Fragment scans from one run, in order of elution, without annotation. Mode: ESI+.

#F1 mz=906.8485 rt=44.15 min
73.9961 100
83.9830 27
108.0861 19
184.0701 57
225.0140 20
238.9680 18
305.9470 19
313.1351 28
347.2850 20
353.2290 22
359.9860 27
498.9880 19
601.7350 22
602.6241 29
603.7160 27
604.6060 38
605.6110 32
605.9720 19
606.4960 78
607.6721 60
609.6110 31
610.2270 28
621.4960 25
623.6171 40
626.5890 19
629.4781 42
805.1570 18
850.5441 18

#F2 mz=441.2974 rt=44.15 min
57.0361 5
99.1330 100
109.0640 3
111.0340 5
121.0611 4
158.8650 4
181.0160 6
199.0410 4
352.1310 40
381.1890 9

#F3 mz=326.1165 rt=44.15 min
56.9721 23
58.9490 40
61.9070 3
71.0020 8
85.0761 6
88.0960 11
89.0990 5
100.0770 6
101.0291 6
109.0391 4
116.9330 5
121.0420 7
142.0580 4
165.1171 4
174.9691 4
183.0170 6
186.1611 4
225.0441 3
226.1000 4
228.0791 7
242.0350 100
242.7901 4
253.0830 5
266.2021 5
283.9171 15
284.3330 4
308.1411 5
309.1840 5

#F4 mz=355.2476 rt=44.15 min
56.9240 21
68.9820 3
70.9820 5
73.0001 71
84.9790 4
91.0561 59
95.0691 5
107.1480 4
109.1321 4
111.0390 4
112.9650 4
123.1110 4
147.0140 4
149.0421 6
151.0740 5
165.0800 7
193.1681 5
221.1041 6
231.2030 5
249.1480 21
267.0910 11
268.9580 14
277.1050 9
284.9840 100

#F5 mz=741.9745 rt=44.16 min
123.1091 6
382.7870 29
384.8161 8
397.8531 9
398.9850 7
410.9611 6
426.0770 5
440.8960 8
452.7580 34
453.1200 9
467.4580 17
467.7630 14
468.3510 11
481.7471 7
482.4810 8
494.8290 32
509.7450 36
510.1301 13
512.7880 8
523.9340 28
524.3910 7
527.6251 6
536.8461 93
537.3571 10
576.9341 13
618.8730 100
619.2831 9
700.1450 6

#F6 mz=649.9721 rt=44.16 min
356.6600 31
357.4290 18
357.8491 22
381.8070 38
396.9990 22
399.4760 20
422.7951 18
423.4740 17
423.8760 34
438.6610 25
439.1570 16
440.8661 18
441.8351 17
455.4631 16
464.9940 16
465.7440 60
466.1551 24
480.9420 34
483.6741 16
498.0401 20
507.9151 62
511.4660 20
512.7631 30
522.8970 57
525.9140 28
550.0510 100
582.0130 38
631.9930 25

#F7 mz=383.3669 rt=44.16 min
57.0190 26
69.0550 12
71.0410 18
80.9960 25
83.0790 22
85.0741 12
95.0190 36
97.0841 15
109.1180 33
121.1560 17
123.0490 20
133.1440 13
135.1260 26
146.9971 37
149.0190 18
161.1241 29
175.0751 13
177.1010 11
189.1891 23
197.0450 27
203.1661 12
213.1251 19
229.2450 17
301.2490 22
313.3310 20
327.0730 100
355.6620 86
356.1971 21

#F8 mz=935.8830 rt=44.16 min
86.0811 55
103.1000 33
146.9840 36
151.0911 43
201.1651 43
206.0670 37
223.0370 63
305.9410 74
329.9200 40
399.2381 39
445.3250 70
452.3500 45
530.9070 49
555.8830 43
607.8450 47
623.6851 36
631.4800 100
634.8961 70
635.6840 46
649.4740 67
651.5230 42
652.4200 58
653.5290 44
679.9960 74
760.3100 35
848.3340 36
872.3950 62
921.0970 60

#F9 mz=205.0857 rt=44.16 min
54.9560 19
56.9711 36
59.0820 26
70.0460 23
81.0990 19
87.0400 45
88.1211 50
93.0750 17
96.0301 13
111.0690 18
114.8370 26
119.0730 25
120.0200 23
122.0060 42
123.9871 38
136.1060 21
146.1730 26
148.9340 83
149.9681 100
153.0750 31
159.9841 26
162.0011 38
164.1220 40
165.1010 33
177.1360 15
177.8271 44
188.0240 64
190.8711 46

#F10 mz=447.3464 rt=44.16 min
56.9880 62
70.9770 39
73.9590 11
87.8721 13
90.9720 29
92.0870 11
93.0350 14
99.1141 23
102.0270 13
119.0720 12
123.0680 15
133.0711 13
142.1730 10
148.9610 100
149.9360 63
166.8911 22
168.0721 25
199.1120 14
211.2071 12
226.1060 12
271.0011 11
310.9800 12
342.1521 15
358.9350 11
360.0470 12
360.9061 56
361.3100 18
362.0310 90

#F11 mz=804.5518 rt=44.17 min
85.9410 19
142.1580 5
146.9800 21
184.0161 31
313.1221 4
495.2881 9
533.3600 3
551.4020 13
599.4770 10
607.3721 5
621.4631 100
631.0530 5
745.4900 41
760.9070 4

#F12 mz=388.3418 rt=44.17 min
54.9120 3
57.0350 15
71.0850 25
72.9870 3
74.0111 4
83.0220 3
101.0850 24
101.9841 5
111.0930 70
128.9731 100
147.0511 51
223.0070 4
224.0381 4
225.0240 5
225.8560 4
226.1651 3
227.1580 5
228.0360 8
239.9500 3
240.9940 4
242.0550 6
282.2920 4
284.7550 4
285.0610 11
301.8560 3
310.2860 3
354.9901 14
355.3640 5

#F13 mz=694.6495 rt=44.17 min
356.7480 11
369.2480 4
371.7740 9
384.8220 39
399.7131 11
400.9570 5
426.8130 46
440.7921 9
441.2730 6
441.7680 5
442.1901 5
442.7860 7
455.7460 5
467.8300 4
468.8850 42
482.7910 4
483.7800 16
484.7680 7
510.0070 4
511.0050 54
514.7341 3
524.8930 4
525.9440 61
552.9920 100
557.8101 6
570.5800 4
585.0200 28
634.9040 5

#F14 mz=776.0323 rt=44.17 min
183.9940 13
315.2860 28
316.2710 25
356.6971 18
384.7720 40
399.6740 13
400.6861 14
426.8560 58
441.7480 28
468.8320 51
473.0751 9
483.8470 31
510.0500 16
511.0001 100
514.9120 49
515.6721 10
525.8220 9
526.7990 9
537.8010 9
541.8641 11
542.9161 64
551.9401 9
552.8881 14
564.9771 15
578.9580 41
591.9980 22
605.9561 37
716.0040 65

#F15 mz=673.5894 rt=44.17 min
66.9500 4
81.0060 6
95.1291 6
109.0820 6
121.0160 5
147.0821 5
161.0880 9
175.0411 6
189.0310 6
215.0580 4
243.0750 6
257.1011 4
273.1340 3
304.2330 4
304.9050 4
305.2501 100
353.6960 7
369.3531 36
382.0010 4
382.9840 5
423.8090 14
464.9450 5
465.8411 7
507.7610 5
522.9891 7
549.9830 12
619.0800 4
629.6070 3

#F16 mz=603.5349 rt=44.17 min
66.9901 8
69.0920 11
79.0920 2
81.0360 14
83.0790 13
85.0760 3
107.0801 3
111.0930 7
121.0571 11
123.0890 5
125.0611 2
127.0791 1
135.1001 11
137.1760 2
139.1640 1
149.0831 5
151.0500 2
153.0880 1
163.1091 2
177.0170 1
179.0840 1
247.2581 7
263.1801 1
265.2701 17
267.1871 1
339.3140 2
413.6610 1
603.5280 100

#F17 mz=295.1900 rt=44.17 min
56.9761 14
73.0920 24
91.0230 23
221.0690 5
225.0540 100
227.0211 18
249.1040 5
277.3200 3

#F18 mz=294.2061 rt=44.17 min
56.9791 28
58.8880 6
85.0200 4
101.0311 16
101.9460 5
123.9490 10
149.0900 5
156.8540 3
157.1551 3
161.0640 47
163.9210 3
165.1021 17
171.1500 11
175.0651 11
179.0350 9
197.9900 5
203.0880 36
206.1520 3
221.1420 100
233.1230 5
248.2880 3
249.1220 4
275.9960 5
277.2251 4

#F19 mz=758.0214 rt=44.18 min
100.0580 5
149.0131 4
184.0311 100
225.0450 4
238.9770 3
281.0611 4
298.9231 16
354.9950 3
359.0650 12
384.6700 4
415.0610 6
428.9720 3
468.8071 6
503.1540 3
510.9270 3
525.9280 3
552.9711 5

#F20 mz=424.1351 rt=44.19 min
56.9570 6
68.9031 3
89.0260 9
96.9140 3
99.0790 100
102.1160 5
133.1300 5
142.0210 4
143.0690 6
238.9250 4
353.7860 51
381.6650 10
382.1240 4
406.0450 6
407.3981 5

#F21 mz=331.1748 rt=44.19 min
54.9351 9
56.9981 10
58.0020 3
70.9890 6
73.0030 6
81.1140 9
83.0370 5
91.0200 8
91.9920 8
95.0130 7
99.0310 100
99.9201 3
100.8820 5
107.9850 4
109.0460 6
111.1251 4
121.0251 3
135.0080 4
137.1611 3
147.1410 4
148.9550 7
176.8030 4
177.1420 4
225.2141 4
243.0730 3
270.9450 7
275.0370 4

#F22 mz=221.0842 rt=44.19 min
44.9031 5
56.9660 6
58.9730 3
72.9371 23
75.0411 7
81.0430 3
91.0540 22
107.0180 4
121.0840 6
145.0151 3
149.0220 100
208.9150 10

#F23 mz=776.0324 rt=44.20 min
142.0271 14
359.8311 16
386.7491 26
401.9710 16
427.7961 18
428.8000 70
443.7801 34
444.8241 14
469.9561 22
470.6760 40
470.9961 39
485.8911 26
486.3860 20
511.9731 19
512.9390 100
515.7651 24
516.8870 51
517.8790 25
527.9310 26
529.0220 15
539.7781 14
543.7941 17
544.7480 55
545.0620 23
566.8830 12
580.9091 86
608.0490 50
717.9870 68

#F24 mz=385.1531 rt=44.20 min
72.9810 22
74.9890 10
91.0140 26
91.9800 10
135.0680 8
149.0260 15
151.0620 14
161.8510 9
167.0411 14
167.9000 9
169.0211 10
221.1411 22
223.1070 47
225.0201 62
225.9640 44
227.0090 100
229.1451 17
239.1180 27
240.2090 11
241.0930 56
245.9371 9
296.9661 18
298.0580 8
299.0010 16
299.7031 9
301.0410 21
358.4210 15
358.8690 35

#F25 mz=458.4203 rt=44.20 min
74.0670 9
85.0911 9
88.0640 36
102.0420 12
109.1131 18
127.1020 100
133.0670 16
138.9690 5
153.1030 19
159.1701 8
174.9601 7
180.9921 25
185.1460 18
194.0380 7
199.0230 26
203.1371 68
308.2631 66
335.0310 7
356.8630 10
358.8560 11
369.2851 5
374.7191 6
380.2851 5
383.1070 5
384.2220 5
387.1700 8
402.2540 16
440.3940 6

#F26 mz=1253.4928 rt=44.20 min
133.1660 11
175.0800 14
215.2760 24
231.2060 11
355.2190 12
385.1350 19
427.9231 14
441.4241 12
454.9111 12
465.0811 18
469.9000 18
471.5011 16
484.9451 17
496.8770 13
497.8260 11
498.8530 14
537.9050 23
538.9271 65
540.8600 12
578.8151 12
620.3430 43
620.9141 100
621.2820 70
621.7860 41
641.1030 18
646.1000 15
743.2330 12
978.6960 11

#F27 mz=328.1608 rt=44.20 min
57.0350 13
72.9270 9
82.9851 4
88.0740 4
99.0060 17
153.9080 6
221.0670 83
225.0441 40
227.0771 4
229.1481 6
239.0560 100
254.2590 4
310.2310 5

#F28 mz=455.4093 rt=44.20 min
68.9980 9
71.0010 17
81.0720 5
83.0341 7
95.0220 5
97.0960 11
99.9820 4
101.0170 4
102.1361 10
110.9110 6
123.1120 16
125.0481 12
149.0371 14
167.0171 13
184.0221 5
185.0221 8
212.9260 12
231.0820 100
355.7371 6
357.8490 7
371.7290 19
372.1760 9
381.2260 5
385.8961 8
395.0030 5
399.8121 5
419.3631 4
437.3490 5

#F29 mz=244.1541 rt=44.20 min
54.9271 76
56.9220 4
57.9150 4
73.0551 19
82.9850 100
85.0400 4
96.9611 3
98.0180 3
106.9670 4
112.0600 7
114.0850 4
130.0180 5
132.0000 3
134.0061 4
141.0800 6
157.8941 4
159.9731 22
170.0020 5
180.2151 4
181.1050 3
183.9040 4
187.9940 11
191.2290 4
198.1170 4
215.9020 5
216.2160 9
226.0850 5
244.1570 32

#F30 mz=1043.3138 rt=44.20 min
356.7280 22
357.7620 13
358.7451 12
384.7761 13
385.7930 27
400.7560 19
401.7711 16
427.8040 39
442.6790 19
468.7831 24
469.7471 33
484.7670 19
504.0621 12
510.8210 27
511.8270 24
525.8401 18
526.7471 36
552.0591 16
552.6550 11
553.0381 42
554.0150 100
558.1550 12
559.0030 13
584.9000 16
585.8820 16
606.3011 10
700.0950 30
759.1240 11

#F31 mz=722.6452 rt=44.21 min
74.0400 100
82.9740 3
87.9280 4
100.1241 8
102.0620 6
133.0160 3
134.0100 4
184.1770 12
263.2921 3
319.2120 3
398.2070 3
404.9560 4
424.2991 5
472.7970 4
486.7591 5
495.0370 8
551.2950 12
576.6470 4
598.4970 11
662.5440 3

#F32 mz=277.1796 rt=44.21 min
54.9330 16
57.0121 97
58.0000 31
59.9000 31
72.9781 16
99.0991 29
101.0680 27
109.0461 32
123.1650 18
123.9240 17
135.0411 18
137.9620 14
157.8160 24
159.9571 16
160.9770 19
163.1070 35
165.0200 23
176.1241 15
180.0730 30
189.8040 15
193.0691 32
193.9690 15
218.1280 44
220.9461 23
221.2800 21
222.2081 35
236.0760 100
260.0480 20

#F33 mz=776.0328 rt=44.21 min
97.0350 24
387.7340 66
399.6870 26
428.7110 34
429.6721 61
470.9220 33
471.9170 46
482.8581 33
485.4951 28
486.9391 23
501.1960 24
513.0131 69
513.9171 84
516.9011 26
517.8470 33
524.9371 51
539.7310 31
544.8541 28
545.9211 65
566.7471 36
581.9450 51
594.9131 27
600.6890 25
609.0381 23
622.1650 39
683.7180 24
695.1111 23
718.8441 100

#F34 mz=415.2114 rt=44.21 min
71.0051 5
72.9910 6
74.0180 7
85.1090 4
90.9660 7
101.1270 4
119.0240 100
120.0851 52
129.1091 8
150.8611 3
202.1340 10
255.2100 3
345.1100 4
345.9260 14

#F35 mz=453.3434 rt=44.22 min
66.8970 4
71.0420 4
85.0510 3
88.1190 4
113.1330 3
123.0381 3
179.0580 3
209.1840 15
210.0511 25
226.0110 3
227.0981 3
241.0670 3
307.0570 4
308.1540 4
326.3900 7
327.2400 3
336.3200 8
341.1480 4
408.9871 4
435.3451 100

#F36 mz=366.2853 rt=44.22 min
56.9200 71
59.0300 28
68.9930 34
74.0650 21
81.0550 25
85.1180 18
88.0581 91
97.0860 23
101.0900 100
115.0960 27
117.0020 18
119.0610 14
128.1270 19
135.1241 26
139.1160 13
151.0070 15
157.1200 25
162.9690 15
168.1651 15
177.0540 16
178.9881 15
196.9601 20
223.1280 25
285.1421 16
306.1151 25
324.1850 13
331.3900 22
349.2180 26

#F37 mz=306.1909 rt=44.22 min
56.9750 3
71.0550 4
73.0151 11
97.0261 3
99.0220 100
101.9800 4
107.0481 4
111.1221 5
113.0751 11
125.8780 4
135.1120 4
150.8050 3
154.9930 4
162.1170 4
163.9750 5
171.0070 4
203.0370 5
218.9650 4
227.0630 4
245.9590 6
248.0690 3
288.0410 5

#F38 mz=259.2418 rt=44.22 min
54.9850 21
56.9980 31
68.9760 41
71.0360 34
80.9600 33
83.0521 26
91.0970 36
95.0600 46
97.1091 22
101.0670 30
105.1100 57
107.0821 54
109.0800 32
119.0780 68
123.1500 68
129.0931 26
133.0580 59
135.0880 33
144.9760 18
147.1611 100
148.9411 23
161.0201 39
175.1201 57
189.0350 34
203.1391 47
216.8110 20
217.1160 30
241.1350 45

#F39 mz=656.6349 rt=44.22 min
66.9900 4
71.0251 6
81.0350 4
85.0571 4
95.0010 9
101.9930 3
107.1040 3
109.0740 7
123.0450 5
135.0920 7
147.1000 12
161.0180 18
203.1620 5
243.0890 5
257.0830 5
259.2130 4
369.3091 100
370.4521 4
383.2120 6
411.2290 3
439.8380 5
505.7340 4
508.8351 3
532.8071 3
557.0240 4

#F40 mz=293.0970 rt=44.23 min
56.9551 10
58.8940 6
69.0380 5
71.0780 8
81.0321 5
83.0170 5
95.0170 3
105.1070 4
107.0801 5
109.0021 8
121.1610 5
122.9881 100
135.0280 5
148.9700 21
153.1171 4
172.9991 4
181.0710 5
188.9721 4
191.0930 5
193.0681 5
197.0280 16
205.0041 4
233.2700 4
237.0050 4
247.0961 6
251.0411 6
257.1640 4
275.0710 6

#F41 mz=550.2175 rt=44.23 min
223.0390 4
226.0070 4
227.0250 4
239.0870 6
240.0750 7
241.0560 5
241.9620 4
355.8260 4
356.7500 38
372.0920 3
384.8110 100
426.8430 64
468.9171 41
510.9571 19

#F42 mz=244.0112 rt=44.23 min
54.9720 48
56.0360 10
56.9000 22
69.0921 100
72.9820 19
81.0870 14
83.0410 47
95.1180 12
100.0830 10
101.0580 14
109.1290 19
110.9900 25
112.1381 9
118.9661 15
120.1270 9
129.0630 13
133.0261 11
140.9330 23
146.9660 10
159.8640 12
161.0701 14
161.8991 30
164.1360 13
165.1070 10
186.0710 10
190.0391 16
218.2291 23
229.0410 9

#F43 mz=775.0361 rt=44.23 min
184.0350 4
314.3300 42
315.3370 100
383.9341 5
399.7610 4
424.8960 3
425.9030 11
440.7810 6
466.8370 4
467.8540 13
482.8670 10
508.8590 3
509.9110 20
513.8870 13
541.0181 4
541.9070 14
578.0280 13
590.8700 5
604.9790 8
714.9790 18

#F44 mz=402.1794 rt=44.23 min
72.9680 15
91.0570 15
99.0230 100
100.0400 37
128.9740 10
148.9761 29
149.9751 17
156.9370 13
166.9800 24
171.1000 38
184.9950 13
221.0050 34
221.8741 28
222.2250 30
225.0701 74
225.9770 78
226.9120 17
227.8981 9
238.9430 35
239.2940 17
240.0560 70
294.9040 8
295.2180 13
296.1300 90
299.0510 14
299.9920 27
313.0981 12
314.1500 30

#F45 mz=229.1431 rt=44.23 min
54.9570 26
56.9460 10
66.9450 6
69.0551 40
72.9950 9
80.9670 6
82.9631 14
88.0630 31
88.9721 6
95.0940 17
97.0350 6
100.1350 100
101.0731 6
105.0070 13
108.0330 16
109.1040 12
114.1130 20
115.0830 13
121.0080 6
144.9950 7
147.0750 10
150.9370 15
159.0620 5
169.1311 5
172.9680 7
183.1060 5
187.0261 5
201.0961 6

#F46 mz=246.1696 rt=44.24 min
55.0170 13
55.9140 5
56.9670 5
57.9571 6
68.9950 52
71.0490 5
73.0090 6
88.0650 7
95.1050 12
97.0690 7
99.0560 5
101.1410 7
115.0491 100
128.9440 10
134.0291 5
135.9430 4
160.0810 6
161.9161 24
162.9631 5
164.1580 4
165.1640 4
172.0561 5
183.0740 5
184.0620 4
204.0211 5
218.0400 16
228.0441 7
229.0470 5

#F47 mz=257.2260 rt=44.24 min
55.0071 31
56.9080 100
66.9811 21
68.9940 25
71.0140 33
81.0820 73
83.0410 37
85.0040 19
93.0220 20
95.0470 51
96.9620 27
106.9950 20
119.0741 19
121.0480 32
133.1380 31
135.0741 43
142.0730 23
147.0350 61
149.1401 37
159.1590 19
161.0970 68
163.0631 20
172.9701 32
175.1561 31
183.0090 42
189.1201 26
201.2021 49
229.2220 27

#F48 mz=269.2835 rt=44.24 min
54.8991 30
57.0080 5
81.0350 5
83.0770 4
99.0291 100

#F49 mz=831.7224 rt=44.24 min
81.0110 4
95.0630 4
135.0090 16
136.0451 4
151.0500 100
160.9841 4
165.0840 6
167.1220 3
175.1470 12
177.0110 25
184.0120 8
189.0910 4
191.0800 30
205.1470 31
219.2270 5
281.0591 6
299.2060 7
300.1311 3
397.3200 3
400.4440 20
401.3610 22
415.3630 60
416.1291 4
564.3340 3
565.2120 3
571.6191 7
572.4940 10
648.5830 10

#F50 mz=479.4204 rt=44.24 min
82.9891 10
88.1060 38
95.0270 8
142.0090 100
149.0480 11
167.1691 7
183.9620 7
202.0851 14
221.0641 8
222.0891 11
223.0650 11
224.0110 9
225.0600 12
226.1190 8
227.1310 17
239.9700 18
241.0450 11
242.0711 7
295.9041 9
297.9230 11
298.8411 10
300.0821 11
301.1151 24
302.0890 16
371.0751 7
372.0730 12
405.3040 9
461.3630 9

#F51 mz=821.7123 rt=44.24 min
81.1040 6
85.9431 10
89.0320 6
97.0790 7
123.1380 7
163.1290 6
183.9971 100
313.1851 18
475.9340 7
500.1880 6
521.5881 15
522.4730 7
522.7930 13
523.5121 8
524.5130 9
547.6890 7
548.4871 27
549.3251 21
550.5500 20
574.6180 7
575.5420 7
576.5380 20
603.5660 8
638.6780 18
680.7050 24
681.0840 10
716.5990 6
762.4880 24

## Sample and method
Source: Homo sapiens
Instrument: Orbitrap Eclipse
Preparation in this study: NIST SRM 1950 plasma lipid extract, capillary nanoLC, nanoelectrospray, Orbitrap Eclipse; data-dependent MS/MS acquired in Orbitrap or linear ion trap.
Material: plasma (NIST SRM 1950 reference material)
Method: MS/MS in quadrupole linear ion trap
Dataset: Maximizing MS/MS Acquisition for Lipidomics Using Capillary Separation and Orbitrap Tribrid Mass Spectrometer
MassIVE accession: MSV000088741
